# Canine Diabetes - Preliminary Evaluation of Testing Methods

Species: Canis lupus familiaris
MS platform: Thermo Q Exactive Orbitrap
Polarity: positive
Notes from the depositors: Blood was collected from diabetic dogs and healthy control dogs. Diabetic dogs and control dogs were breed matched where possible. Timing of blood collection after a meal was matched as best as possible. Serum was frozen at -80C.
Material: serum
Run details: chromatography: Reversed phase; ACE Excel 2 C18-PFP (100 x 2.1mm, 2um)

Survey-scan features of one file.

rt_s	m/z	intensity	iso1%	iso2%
782	266.609	2.2e5	-	-
782	526.292	2.1e5	-	-
782	268.607	2.1e5	-	-
782	259.190	2.1e5	-	-
782	500.274	1.7e5	-	-
782	278.609	1.3e5	-	-
782	524.274	9.6e4	-	-
782	266.111	7.9e4	-	-
783	482.323	6.7e5	28	-
783	197.190	1.9e5	-	-
783	401.286	1.5e5	-	-
783	379.304	8.6e4	-	-
783	141.071	8.5e4	-	-
784	209.153	8.5e5	11	-
785	357.260	1.8e5	22	-
785	484.363	8.0e4	-	-
786	566.321	8.6e5	30	-
786	568.338	6.5e5	27	-
786	352.305	5.0e5	19	-
786	335.278	2.2e5	20	-
786	302.630	1.3e5	-	-
787	84.064	8.8e5	-	-
787	299.633	6.8e5	30	-
787	287.134	6.7e5	-	-
787	301.630	6.2e5	44	-
787	120.025	4.7e5	-	-
787	299.134	3.2e5	-	-
787	560.299	2.0e5	62	-
787	121.023	1.9e5	-	-
787	125.529	1.7e5	-	-
787	551.312	1.7e5	79	-
787	559.298	9.1e4	-	-
787	557.411	8.5e4	58	-
787	83.040	8.1e4	-	-
788	104.107	7.3e5	7	-
788	239.127	6.9e5	14	-
788	548.299	3.6e5	51	-
788	290.630	2.6e5	29	-
788	539.312	2.2e5	65	-
788	84.058	1.4e5	-	-
788	547.299	1.4e5	-	-
788	528.308	9.9e4	-	-
788	271.658	8.9e4	-	-
788	217.122	8.8e4	-	-
788	286.635	8.7e4	-	-
788	308.279	4.3e5	18	-
788	295.190	2.7e5	27	-
788	291.252	2.6e5	17	-
788	197.153	1.7e5	-	-
789	313.234	2.4e5	22	-
789	263.200	1.4e5	-	-
790	119.089	8.2e4	-	-
790	484.364	8.0e4	-	-
791	228.268	5.9e5	19	-
791	440.357	1.9e5	19	-
791	92.503	1.8e5	-	-
791	297.242	1.7e5	-	-
792	279.231	1.2e5	-	-
792	130.533	1.1e5	-	-
792	89.008	4.6e5	-	-
792	199.169	3.3e5	-	-
792	570.354	2.3e5	38	-
792	99.014	1.7e5	-	-
792	269.208	1.5e5	-	-
792	103.032	1.2e5	-	-
792	247.226	1.0e5	-	-
793	91.008	2.1e5	-	-
794	396.331	2.2e5	-	-
794	95.044	1.0e5	-	-
794	250.177	9.5e4	-	-
795	528.308	2.2e5	-	-
795	454.292	1.9e5	-	-
795	401.287	8.0e4	-	-
796	255.231	4.3e5	-	-
796	223.988	3.9e5	-	-
796	85.076	3.2e5	-	-
796	508.339	2.5e5	37	-
796	113.070	1.0e5	-	-
796	92.006	7.8e4	-	-
797	89.008	5.5e5	-	-
797	116.524	2.8e5	-	-
797	193.504	1.7e5	24	-
797	153.993	8.6e4	-	-
797	98.984	8.1e4	-	-
797	352.305	2.5e5	-	-
797	335.278	1.2e5	-	-
797	357.260	1.2e5	-	-
797	412.776	9.6e4	-	-
797	227.200	7.8e4	-	-
799	302.304	6.5e5	20	-
799	546.354	3.8e5	34	-
799	70.991	1.1e5	-	-
800	304.654	1.6e5	-	-
800	313.640	1.6e5	-	-
800	311.126	8.8e4	-	-
801	308.279	2.4e5	22	-
801	313.234	2.2e5	18	-
801	267.171	2.6e5	-	-
801	291.252	1.8e5	-	-
801	832.581	1.2e5	-	-
802	518.321	7.7e5	22	-
802	297.146	6.8e5	36	-
802	288.159	4.1e5	31	-
802	296.146	2.7e5	35	-
802	298.143	2.5e5	35	-
802	317.659	2.0e5	37	-
802	504.307	1.6e5	-	-
802	85.076	1.6e5	-	-
802	295.647	1.2e5	-	-
802	267.646	1.2e5	-	-
802	184.073	1.1e5	-	-
802	202.509	9.8e4	-	-
803	370.294	4.1e5	26	-
803	258.279	1.8e5	-	-
803	318.657	8.5e4	-	-
803	167.070	9.0e5	12	-
803	149.059	1.4e5	-	-
803	200.201	1.3e5	-	-
804	295.226	8.4e4	-	-
805	70.012	1.3e5	-	-
806	195.993	5.8e5	-	-
806	89.008	5.3e5	-	-
806	396.331	2.0e5	-	-
806	91.502	1.4e5	-	-
806	174.957	8.0e4	-	-
807	92.503	1.8e5	-	-
807	269.208	1.3e5	-	-
807	247.226	7.5e4	-	-
807	301.640	3.8e5	34	-
807	292.654	2.3e5	31	-
807	480.308	2.2e5	25	-
807	568.336	2.0e5	32	-
807	302.638	1.6e5	-	-
807	394.328	1.1e5	-	-
808	89.008	4.7e5	-	-
808	300.641	1.3e5	-	-
808	88.509	8.4e4	-	-
809	111.053	1.8e5	-	-
809	112.050	8.4e4	-	-
810	352.305	9.5e5	20	-
810	335.278	3.9e5	-	-
810	357.260	3.6e5	19	-
810	249.184	7.9e4	-	-
810	214.252	7.4e5	18	-
812	279.158	5.0e5	-	-
812	149.023	3.6e5	-	-
812	167.033	2.4e5	-	-
812	299.143	1.4e5	50	-
812	282.279	1.0e5	-	-
812	522.800	9.2e4	-	-
813	308.279	8.1e5	21	-
813	84.064	7.7e5	-	-
813	318.657	7.6e5	32	-
813	298.143	7.5e5	33	-
813	524.299	7.3e5	54	-
813	104.107	6.8e5	-	-
813	291.252	6.5e5	16	-
813	267.646	6.0e5	20	-
813	295.647	5.6e5	-	-
813	120.025	4.8e5	-	-
813	313.234	4.5e5	17	-
813	307.149	3.7e5	34	-
813	515.312	2.9e5	57	-
813	523.299	2.0e5	60	-
813	121.023	1.9e5	-	-
813	316.659	1.6e5	42	-
813	316.160	1.1e5	-	-
813	276.652	1.0e5	-	-
813	83.080	7.5e4	-	-
813	184.073	7.5e4	-	-
814	85.076	3.6e5	-	-
814	84.058	1.3e5	-	-
814	308.673	1.1e5	-	-
814	102.066	9.1e4	-	-
814	83.040	8.8e4	-	-
814	289.641	2.1e5	-	-
814	570.354	1.7e5	-	-
815	199.169	6.3e5	13	-
815	530.323	1.5e5	-	-
815	279.231	1.4e5	-	-
815	181.158	1.1e5	-	-
815	280.655	1.1e5	-	-
815	269.115	1.0e5	-	-
815	288.642	9.2e4	-	-
816	444.308	2.9e5	-	-
816	91.008	2.3e5	-	-
816	271.226	8.8e4	-	-
816	92.006	8.2e4	-	-
818	247.226	2.8e5	-	-
818	269.208	2.4e5	-	-
818	289.130	1.2e5	-	-
818	131.022	1.1e5	-	-
818	70.991	1.2e5	-	-
818	111.987	8.3e4	-	-
818	92.006	7.5e4	-	-
819	89.008	4.7e5	-	-
820	140.068	6.9e5	6	-
820	92.503	2.0e5	-	-
820	240.231	1.0e5	-	-
821	170.096	3.6e5	21	-
821	282.278	1.2e5	-	-
821	82.022	8.2e4	-	-
821	115.964	7.8e4	-	-
822	281.247	6.8e5	-	-
822	299.257	4.3e5	-	-
822	572.370	1.9e5	32	-
822	91.027	1.0e5	-	-
822	211.205	9.3e4	-	-
822	149.988	8.1e4	-	-
823	530.324	1.6e5	-	-
823	396.309	7.7e4	-	-
824	288.641	8.3e5	30	-
824	290.638	8.0e5	24	-
824	104.107	5.3e5	-	-
824	288.142	3.4e5	-	-
824	311.151	3.3e5	47	-
824	550.314	1.6e5	64	-
824	291.637	1.3e5	-	-
824	301.167	1.3e5	36	-
824	551.314	1.2e5	-	-
824	91.005	9.2e4	-	-
824	102.066	8.0e4	-	-
825	84.058	1.3e5	-	-
826	91.008	2.4e5	-	-
826	114.516	1.0e5	-	-
826	137.037	8.1e4	-	-
826	279.101	3.7e5	16	-
826	482.360	2.2e5	24	-
826	316.320	1.1e5	-	-
827	167.998	1.6e5	-	-
827	267.194	7.6e4	-	-
828	89.008	5.4e5	-	-
828	196.493	9.4e4	-	-
829	572.370	6.9e5	36	9
829	110.991	2.1e5	-	-
829	314.648	1.4e5	-	-
829	98.515	9.9e4	-	-
830	204.138	4.9e5	-	-
830	92.006	9.1e4	-	-
833	89.008	5.1e5	-	-
833	445.255	2.1e5	27	-
833	405.262	1.5e5	-	-
833	389.111	3.0e5	36	-
833	110.989	2.5e5	-	-
833	411.092	2.3e5	38	18
833	371.100	1.0e5	-	-
833	111.986	9.7e4	-	-
833	174.957	8.8e4	-	-
833	215.983	8.7e4	-	-
833	297.082	8.7e4	-	-
834	209.153	4.9e5	14	-
834	156.990	3.4e5	-	-
834	113.070	1.6e5	-	-
835	81.520	9.3e5	-	-
835	303.231	8.8e5	25	-
836	84.058	8.0e4	-	-
836	305.268	7.6e4	-	-
837	508.375	2.1e5	30	-
837	468.307	1.2e5	-	-
837	322.294	1.1e5	-	-
837	255.231	7.9e4	-	-
838	89.008	5.5e5	-	-
839	325.142	1.1e5	-	-
839	112.049	1.0e5	-	-
840	548.370	3.5e5	23	-
840	302.648	8.3e4	-	-
841	89.507	9.3e5	-	-
841	374.326	1.1e5	-	-
841	316.320	1.1e5	-	-
841	92.006	9.1e4	-	-
842	130.522	6.5e5	-	-
842	410.347	1.2e5	-	-
844	282.909	9.8e4	-	-
845	304.153	1.4e5	-	-
845	532.337	1.1e5	-	-
845	324.667	9.7e4	-	-
845	81.520	7.6e5	-	-
845	109.023	5.2e5	-	-
845	184.485	1.1e5	-	-
845	78.999	9.4e4	-	-
846	85.076	9.3e5	-	-
846	283.224	1.0e5	-	-
846	261.242	8.4e4	-	-
847	89.008	5.5e5	-	-
847	366.321	4.4e5	17	-
847	249.184	4.3e5	-	-
847	371.276	1.6e5	-	-
847	349.294	1.6e5	-	-
847	283.262	1.4e5	-	-
849	181.988	3.4e5	-	-
849	363.219	3.3e5	21	-
849	92.006	9.9e4	-	-
850	91.008	2.6e5	-	-
850	300.289	1.3e5	-	-
851	322.294	5.0e5	14	-
851	203.106	3.7e5	-	-
851	327.250	2.9e5	20	-
851	305.267	2.7e5	-	-
851	322.237	1.9e5	-	-
851	161.096	1.8e5	-	-
851	255.231	1.2e5	-	-
851	208.079	1.2e5	-	-
851	99.014	1.1e5	-	-
851	308.221	8.0e4	-	-
852	92.006	8.4e4	-	-
852	372.310	3.2e5	32	-
852	213.184	1.7e5	-	-
852	111.054	1.2e5	-	-
852	84.058	8.2e4	-	-
853	110.989	2.8e5	-	-
853	70.991	1.5e5	-	-
853	158.986	1.4e5	-	-
853	207.501	8.4e4	-	-
853	546.399	7.7e4	-	-
854	89.507	8.6e5	-	-
854	228.268	1.8e5	-	-
854	111.987	1.0e5	-	-
855	283.262	1.7e5	-	-
856	112.050	9.4e4	-	-
856	218.153	8.8e5	-	-
856	233.189	8.5e5	19	-
856	251.200	3.4e5	-	-
856	482.323	3.3e5	35	-
856	283.224	1.2e5	-	-
856	139.075	9.6e4	-	-
856	98.515	8.1e4	-	-
857	219.174	4.7e5	-	-
857	91.008	2.8e5	-	-
857	261.242	2.0e5	-	-
857	108.023	1.7e5	-	-
857	119.013	1.6e5	-	-
857	502.373	1.1e5	28	-
857	343.285	9.1e4	-	-
858	780.548	1.2e5	-	-
859	432.763	9.5e4	64	-
859	89.507	8.2e5	-	-
859	283.262	3.7e5	-	-
859	269.247	2.1e5	-	-
859	420.763	1.2e5	55	-
861	458.347	1.7e5	35	-
861	703.572	1.1e5	50	-
861	78.999	9.2e4	-	-
863	89.008	5.4e5	-	-
863	111.038	4.1e5	-	-
864	74.060	3.7e5	-	-
864	328.320	1.9e5	-	-
864	310.310	1.4e5	-	-
865	414.320	2.4e5	30	-
865	419.276	1.3e5	-	-
866	311.161	6.3e5	29	-
866	283.262	4.3e5	21	-
866	546.352	3.6e5	28	-
866	312.160	2.6e5	43	-
866	210.127	2.3e5	-	-
866	112.050	1.0e5	-	-
866	302.175	9.8e4	-	-
866	184.073	9.0e4	-	-
867	92.503	2.6e5	-	-
867	331.674	2.6e5	30	-
867	227.200	1.6e5	-	-
867	407.748	1.2e5	-	-
867	309.663	1.0e5	-	-
867	332.673	8.9e4	50	-
868	91.008	2.7e5	-	-
868	111.051	2.6e5	-	-
868	310.650	2.4e5	-	-
868	290.138	1.2e5	-	-
868	614.482	9.5e4	40	-
868	311.647	9.0e4	-	-
868	221.153	8.1e4	-	-
868	504.305	7.6e4	-	-
869	398.325	2.8e5	27	-
869	370.294	2.3e5	27	-
869	375.250	1.1e5	-	-
870	89.008	5.5e5	-	-
870	81.520	4.3e5	-	-
870	512.415	8.8e4	-	-
870	227.127	8.4e4	-	-
870	310.309	1.6e5	-	-
870	328.320	1.4e5	-	-
870	92.006	9.6e4	-	-
871	277.179	7.0e5	20	-
871	262.143	3.0e5	-	-
871	91.008	2.9e5	-	-
871	103.086	2.7e5	-	-
871	81.045	1.9e5	-	-
871	87.055	1.5e5	-	-
871	87.092	8.3e4	-	-
872	113.070	3.2e5	-	-
872	365.134	2.5e5	25	-
872	570.457	1.4e5	31	-
874	128.118	2.0e5	-	-
874	140.082	1.8e5	-	-
874	126.102	1.5e5	-	-
874	468.390	1.4e5	-	-
874	128.082	1.3e5	-	-
874	221.153	1.1e5	-	-
874	421.351	8.9e4	-	-
874	283.262	3.4e5	-	-
875	163.075	5.3e5	-	-
